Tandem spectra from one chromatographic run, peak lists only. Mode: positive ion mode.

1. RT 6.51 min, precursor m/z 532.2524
tall | 105.001 142.947 143.016 144.015 198.972 234.989 341.213 373.162 399.426 401.150 403.185 432.174 496.336 500.224 529.359 530.648
medium | 365.144
short | 179.109 432.845

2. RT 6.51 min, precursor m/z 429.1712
tall | 95.089 124.081 162.943 185.911 246.866 288.140 311.297 323.150 343.230 371.169 375.056 375.338 404.305 424.919 427.355
medium | 372.060 389.850

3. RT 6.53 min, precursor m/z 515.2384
tall | 105.000 115.020 133.032 143.017
medium | 107.971 116.022 144.015 144.984 145.013 161.026 172.112 222.970 233.022 244.131 288.272 290.065 301.228 308.040 311.121 363.165 385.172 417.046 432.141 474.999 510.290 513.356

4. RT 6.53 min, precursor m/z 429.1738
tall | 121.095 162.935 171.054 195.795 263.172 270.922 282.118 282.907 283.269 300.969 311.293 312.299 329.301 334.100 349.193 353.012 371.162 388.076 427.285
medium | 265.232 397.285

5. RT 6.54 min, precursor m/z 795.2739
tall | 199.059 330.921 371.157 388.084 421.096 421.173 479.147 537.407 538.389 538.554 539.372 554.058 579.084 588.794 595.128 610.673 629.755 675.539 679.020 714.329 723.106 724.321 726.648 733.989 762.103 790.992 793.547 793.681

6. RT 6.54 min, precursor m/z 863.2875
tall | 193.103 256.078 301.211 323.311 347.265 349.177 350.187 537.394 538.396 795.518
medium | 128.981 255.782 345.169 346.246 347.154 347.228 349.107 349.230 371.155 402.387 418.470 459.013 493.125 509.777 538.443 639.230 648.396 795.422

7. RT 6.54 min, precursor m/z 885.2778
tall | 365.121 371.160 537.393 883.602
medium | 151.177 214.963 282.161 288.928 292.910 297.059 299.879 366.129 370.158 371.216 372.161 373.185 387.155 390.153 407.843 454.161 534.925 537.340 538.412 544.129 610.820 865.041 881.609 883.288

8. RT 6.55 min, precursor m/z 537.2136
tall | 117.017 128.952 141.048 171.182 194.800 204.808 236.979 253.309 289.314 320.740 341.794 350.269 355.732 355.931 365.726 369.201 370.216 371.020 373.132 399.227 412.131 445.819 472.466 505.710 508.354 508.475 515.148 518.383

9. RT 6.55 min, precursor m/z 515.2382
tall | 115.020 143.016 144.016 145.016 161.022
medium | 96.997 104.993 105.004 105.040 109.976 116.022 116.036 117.014 129.989 131.873 133.033 140.085 142.974 160.831 162.029 231.139 303.055 309.190 329.203 404.762 429.209 429.407 466.364

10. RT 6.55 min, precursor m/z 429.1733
tall | 101.856 121.951 171.023 237.203 254.168 262.994 277.063 292.328 295.973 311.297 313.305 352.044 371.155 371.185 392.831 405.014 422.780

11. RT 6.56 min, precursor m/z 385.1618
tall | 154.939 162.978 163.149 193.804 233.071 234.078 259.203 324.321 335.360 362.100 369.163

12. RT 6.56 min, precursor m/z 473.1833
tall | 151.072 204.225 217.104 218.953 224.912 239.095 258.917 263.078 279.064 282.102 286.908 288.147 291.168 296.192 315.158 333.202 404.982 442.840
medium | 139.859

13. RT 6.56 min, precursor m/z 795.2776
tall | 156.942 297.107 329.904 371.162 372.168 406.317 409.182 430.340 453.080 453.868 456.127 456.986 506.480 525.914 534.898 537.313 537.397 538.401 539.377 539.418 558.208 577.328 588.317 588.664 591.110 598.167 613.347 682.775

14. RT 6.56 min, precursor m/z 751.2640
tall | 123.041 133.084 227.018 240.886 256.891 299.021 309.936 329.164 351.775 401.178 421.247 423.243 442.246 486.112 521.310 537.401 592.136 626.588 639.271 680.462 693.361 694.340 695.355 697.356 708.299 709.369 710.395 711.376

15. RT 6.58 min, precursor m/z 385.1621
tall | 95.041 190.117 226.845 231.006 243.159 295.960 299.211 309.230 324.723 381.230 383.277

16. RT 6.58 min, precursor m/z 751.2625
tall | 107.971 137.002 199.095 236.159 265.074 309.106 431.121 461.439 476.276 515.279 522.237 537.388 578.314 586.359 647.181 654.334 655.332 661.819 670.722 678.310 694.364 695.326 709.383 710.368 711.353 711.383 712.377 725.672

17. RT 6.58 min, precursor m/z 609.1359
tall | 201.024 221.078 268.986 285.017 286.006 305.151 309.208 314.286 325.157 331.707 333.199 353.929 371.162 391.207 416.047 452.246 529.870 537.387 538.409 539.390 539.404 539.416 544.385 547.389 584.736 600.677 603.494 605.432

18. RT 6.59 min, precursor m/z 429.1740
tall | 98.984 107.053 134.023 144.958 158.958 164.106 226.956 254.838 306.150 309.201 311.287 311.311 312.788 371.159 427.319

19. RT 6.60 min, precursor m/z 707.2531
tall | 293.175 337.068 357.133 385.170 388.158 390.302 393.798 419.158 419.696 423.104 497.029 517.178 525.282 528.830 533.072 535.893 537.410 539.243 539.737 551.466 622.698 631.070 638.833 670.186 670.381 685.685 696.358 704.364

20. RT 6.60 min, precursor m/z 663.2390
tall | 148.936 169.107 193.139 250.160 255.051 309.194 315.225 321.235 355.300 362.907 387.285 409.195 411.012 414.842 421.141 481.268 594.134 601.667 601.765 608.948 610.924 616.071 627.849 643.283 643.591 652.050 661.435 663.233

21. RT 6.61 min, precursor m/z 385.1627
tall | 121.102 123.123 202.997 233.034 291.172 321.118 357.028 365.053

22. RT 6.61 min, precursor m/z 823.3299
tall | 133.984 156.947 224.894 283.262 291.947 307.157 312.915 343.230 343.843 537.267 537.393 538.395 538.485
medium | 129.987 243.935 259.113 262.930 276.934 342.840 414.186 426.003 451.142 454.989 473.331 530.314 531.153 539.386 720.005

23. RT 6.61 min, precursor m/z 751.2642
tall | 120.990 137.144 161.015 242.006 245.056 312.003 344.885 370.185 402.231 407.116 409.150 421.219 441.292 537.385 551.331 619.960 653.309 663.484 691.985 693.355 694.341 694.405 695.402 709.374 710.380 711.388 713.390
medium | 232.099

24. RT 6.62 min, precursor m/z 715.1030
tall | 233.041 369.166 370.169 387.176
medium | 388.180
short | 137.136 234.041 251.051 368.182 371.173 389.185 477.069

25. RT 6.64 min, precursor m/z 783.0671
tall | 121.106 137.132 158.964 233.042 240.948 297.309 320.084 369.161 370.179 371.156 387.174 437.148 492.027 562.975 635.436 763.416
medium | 225.157 235.062 273.865 286.891 301.193 305.011 385.167 417.826 439.144 439.303 451.141 711.517

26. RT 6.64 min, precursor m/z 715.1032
tall | 233.041 369.166 370.169 387.176
medium | 137.131 371.163 388.177
short | 110.083 147.920 190.853 192.037 201.088 206.979 234.044 235.046 251.053 253.188 258.210 267.014 282.837 285.090 297.014 307.184 350.030 357.016 389.189 477.060 677.360

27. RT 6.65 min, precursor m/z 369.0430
tall | 119.049 210.195 233.045 233.986 234.047 234.882 249.984 255.028 255.066 255.162 324.328

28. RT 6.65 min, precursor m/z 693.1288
tall | 137.133
medium | 95.085 127.831 137.070 138.139 151.042 158.966 170.058 182.086 195.063 198.983 217.988 218.997 233.040 240.917 276.900 277.135 311.290 344.138 347.180 349.233 369.174 387.206 592.872 661.459 690.351
short | 349.170 370.173

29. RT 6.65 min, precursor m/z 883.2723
tall | 537.393 538.395
medium | 539.394
short | 107.968 226.946 300.889 369.197 387.170 457.875 479.268 484.209 499.787 526.886 536.513 537.141 537.245 540.402 541.400 552.990

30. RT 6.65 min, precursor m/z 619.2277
tall | 199.019 202.799 223.104 240.958 404.785 577.328 578.341 579.338 608.230 612.764
medium | 107.969 180.941 188.936 219.000 242.954 253.011 275.098 335.392 381.361 382.890 400.707 407.220 437.270 498.938 537.396 574.338 579.270 580.323

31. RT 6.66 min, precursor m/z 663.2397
tall | 135.073 137.132 137.151 184.891 198.969 200.871 215.173 290.133 311.051 397.257 425.194 427.314 458.033 489.293 500.419 542.294 551.337 576.390 601.383 605.338 661.413 661.654

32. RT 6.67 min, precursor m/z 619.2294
tall | 118.945 135.975 176.088 180.931 186.197 240.958 242.948 259.027 263.124 329.102 360.156 397.126 409.130 411.151 438.233 476.502 482.805 503.332 507.874 514.290 517.350 537.398 556.225 577.343 579.339 580.316 617.648 619.236

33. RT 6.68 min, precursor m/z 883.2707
tall | 371.161 537.392 538.390
medium | 142.943 175.999 177.030 251.892 255.070 304.036 348.833 353.203 365.134 372.181 376.071 385.172 389.167 463.198 474.527 515.008 537.710 539.385 539.393 599.350 620.872 680.411 691.624 880.789
short | 544.534

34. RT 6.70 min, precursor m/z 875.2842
tall | 361.176 537.393 538.393
medium | 174.055 189.125 192.943 199.987 216.987 226.952 234.983 286.302 309.099 312.855 359.178 361.003 361.279 362.172 363.192 365.130 374.733 408.820 439.157 465.269 538.526 539.403 569.659 574.271 859.874

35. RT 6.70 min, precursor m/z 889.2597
tall | 537.392 538.395
medium | 136.014 158.963 200.857 226.266 294.889 347.737 352.907 371.165 372.165 373.251 374.310 375.138 375.191 375.716 376.324 377.145 439.137 453.266 483.128 535.879 536.183 539.382 542.599 543.127 588.355 658.444

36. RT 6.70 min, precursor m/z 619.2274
tall | 123.939 166.925 168.932 170.935 187.942 188.947 217.991 230.991 240.958 242.967 244.962 286.106 311.304 313.182 320.330 331.120 345.077 385.172 486.252 491.339 495.690 537.392 540.450 577.329 578.353 579.324 585.029 616.135

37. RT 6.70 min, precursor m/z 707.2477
tall | 107.088 133.068 158.966 162.090 172.058 177.093 190.927 194.109 206.896 332.806 334.824 361.184 369.290 371.135 400.178 424.308 435.308 453.750 534.405 537.400 538.405 539.377 598.137 611.121 685.461 694.264 704.517 705.484

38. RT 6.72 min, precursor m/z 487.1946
tall | 119.023 138.104 219.129 222.973 268.285 289.127 293.172 303.945 305.151 317.926 362.028 366.163 375.291 382.158 390.093 409.347 409.810 409.967 417.135 419.333 420.169 420.969 432.965 443.774 463.034 473.266 480.297 485.203

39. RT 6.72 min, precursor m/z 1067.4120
tall | 553.368 554.377
medium | 134.110 263.192 267.112 313.111 313.176 314.183 327.832 345.195 352.858 380.685 417.115 426.167 440.347 537.386 538.389 540.370 551.380 551.434 552.416 554.845 555.103 555.272 555.366 556.375 699.148 933.065

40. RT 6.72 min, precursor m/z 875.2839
tall | 361.180 537.393 538.394
medium | 107.971 128.952 133.066 158.966 164.938 189.045 189.123 204.988 226.948 231.003 243.944 362.181 362.930 363.175 363.267 365.149 382.400 451.827 456.828 514.280 517.164 539.392 544.004 549.070 700.233

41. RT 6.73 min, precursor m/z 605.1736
tall | 114.968 184.892 439.120 537.390 538.401
medium | 145.078 154.046 158.956 246.763 263.052 277.069 326.918 331.116 331.254 355.063 441.270 499.378 521.273 527.146 537.220 539.391 541.139 541.620 541.861 551.124 590.646 603.410 603.474

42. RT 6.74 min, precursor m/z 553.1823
tall | 127.029 164.930 173.942 235.138 291.188 303.876 314.206 372.163 382.991 390.215 425.218 474.132 550.629 551.352 551.418
medium | 409.882

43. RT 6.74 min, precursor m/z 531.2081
tall | 105.997 115.021 133.031 140.141 142.888 143.010 144.010 144.963 145.010 148.934 156.984 159.013 196.986 216.975 222.150 263.133 307.854 311.289 312.006 357.125 395.651 415.393 484.379 487.332 488.189 490.809 529.389 529.403

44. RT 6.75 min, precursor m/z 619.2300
tall | 126.926 166.925 168.934 177.881 178.944 180.946 182.946 188.963 198.943 209.967 219.006 221.013 222.954 240.951 242.953 296.133 342.298 388.416 409.143 411.148 417.814 529.332 537.395 577.338 579.333 581.303 593.424 616.131

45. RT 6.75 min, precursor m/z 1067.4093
tall | 537.398 553.365 554.364 555.361
medium | 121.854 158.956 265.952 292.885 313.175 314.168 360.208 363.939 385.183 427.046 449.186 454.190 462.747 472.166 538.393 544.978 547.071 547.485 552.952 554.132 556.374 717.054 814.045 899.097

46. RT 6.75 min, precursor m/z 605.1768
tall | 128.958 183.097 208.186 220.977 268.173 281.917 310.314 311.307 321.164 385.187 387.260 537.395 538.350 538.395 587.413 601.382 602.413 603.402 603.439
medium | 176.953 317.142 374.913 423.205 538.299 538.502 538.923 539.387 558.686

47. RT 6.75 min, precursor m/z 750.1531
tall | 693.339 695.374 709.371 710.372 711.371 712.379 713.381
medium | 226.955 234.110 241.133 305.843 380.805 432.124 435.154 441.282 462.400 491.859 523.228 537.376 579.351 599.329 615.269 637.278 653.315 659.940 695.338 696.353 703.470

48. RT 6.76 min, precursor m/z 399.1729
tall | 110.032 138.954 268.875 283.282 307.715 311.275 383.287 393.663
medium | 303.220

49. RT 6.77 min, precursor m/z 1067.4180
tall | 537.398 553.369 554.367 555.359 556.346
medium | 233.088 263.194 265.968 280.902 313.185 314.168 318.377 335.979 345.195 370.916 422.068 486.133 494.759 504.255 528.005 538.387 551.406 554.709 556.376 557.349 568.063 641.874 670.730

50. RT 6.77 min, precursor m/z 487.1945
tall | 109.972 117.938 129.993 139.053 172.083 209.083 257.887 264.079 348.913 362.842 376.785 387.190 391.073 401.145 454.652 458.356 479.760 480.763 481.130 482.052 485.506 485.576
medium | 428.372 483.460

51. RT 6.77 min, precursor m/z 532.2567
tall | 105.001 110.039 115.025 119.014 129.900 143.017 145.006 151.115 162.975 208.016 216.983 217.984 234.994 253.000 261.289 289.157 365.961 377.229 385.156 386.180 388.189 402.662 403.145 403.193 412.768 453.762 482.388 529.360

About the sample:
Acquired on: maXis
This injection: material: natural product library compound MLS000697724; method: Bruker maXis qTOF, positive ESI, C18 reversed phase LC-MS/MS; run type: standard
Title: NIH Natural Products Library
